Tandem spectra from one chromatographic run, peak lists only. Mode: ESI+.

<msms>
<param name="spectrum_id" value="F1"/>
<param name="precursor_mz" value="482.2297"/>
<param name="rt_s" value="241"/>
<mzs>97.064 109.100 139.110 165.065 175.149 195.020 199.015 200.023 201.023 213.036 267.089 359.185 387.177 405.188</mzs>
<intensities>171 111 240 90 83 76 1000 212 133 154 80 79 157 183</intensities>
</msms>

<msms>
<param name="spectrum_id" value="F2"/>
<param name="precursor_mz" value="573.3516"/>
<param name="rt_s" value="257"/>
<mzs>137.026 152.077 164.073 166.086 220.146 318.243 360.286 395.331 420.303 437.291 437.338 438.349 531.341 573.358</mzs>
<intensities>703 135 156 134 109 103 162 110 150 98 1000 315 135 196</intensities>
</msms>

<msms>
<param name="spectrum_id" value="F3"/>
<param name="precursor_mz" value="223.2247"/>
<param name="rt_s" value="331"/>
<mzs>79.055 82.072 93.071 105.029 105.069 107.086 110.111 124.122 137.128 149.135 150.135 155.982 206.199 223.223</mzs>
<intensities>269 116 188 129 133 181 129 153 123 398 1000 140 371 124</intensities>
</msms>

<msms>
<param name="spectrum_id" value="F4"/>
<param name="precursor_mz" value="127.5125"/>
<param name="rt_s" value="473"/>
<mzs>71.928 72.926 89.939 90.947 95.997 97.941 107.951 108.956 110.959 112.955 114.971 117.954</mzs>
<intensities>1000 83 273 217 96 73 253 81 87 53 83 270</intensities>
</msms>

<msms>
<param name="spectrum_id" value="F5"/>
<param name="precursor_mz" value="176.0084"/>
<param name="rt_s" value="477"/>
<mzs>76.997 77.990 86.004 86.993 95.010 96.000 104.014 107.001 116.005 116.993 118.003 125.011 146.007</mzs>
<intensities>105 36 406 105 1000 128 419 81 226 32 32 40 91</intensities>
</msms>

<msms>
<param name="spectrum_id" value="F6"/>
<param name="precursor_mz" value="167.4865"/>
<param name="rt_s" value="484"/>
<mzs>84.959 90.995 91.953 92.990 95.018 100.003 100.987 101.998 102.976 108.018 134.960 137.922 151.997 155.958</mzs>
<intensities>281 234 225 606 210 1000 583 310 305 647 243 240 553 250</intensities>
</msms>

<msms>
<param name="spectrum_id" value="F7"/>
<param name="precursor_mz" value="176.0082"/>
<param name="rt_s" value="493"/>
<mzs>72.994 76.997 86.004 86.995 95.010 97.994 104.013 105.013 106.999 107.993 116.005 117.007 125.011 146.006</mzs>
<intensities>51 148 670 155 1000 75 458 69 65 77 191 78 195 98</intensities>
</msms>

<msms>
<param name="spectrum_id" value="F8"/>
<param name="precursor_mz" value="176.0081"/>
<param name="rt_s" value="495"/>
<mzs>76.998 85.980 86.003 86.992 95.009 95.100 95.999 101.000 104.016 108.011 108.997 116.006 117.988 146.006</mzs>
<intensities>110 63 732 193 1000 62 231 63 669 64 74 496 78 178</intensities>
</msms>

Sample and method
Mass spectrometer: Maxis II HD Bruker q-TOF
Study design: A spectral library of natural product standards from the NIH NGC collection, analysed by untargeted LC-MS/MS in positive ionization mode. Each run is a pooled well of pure compounds from a 96-well plate, so there are no experimental groups to compare.
Run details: material: methyl 2-(2,6-dihydroxy-4-methylbenzoyl)-3,5-dihydroxybenzoate; run type: standard
Title: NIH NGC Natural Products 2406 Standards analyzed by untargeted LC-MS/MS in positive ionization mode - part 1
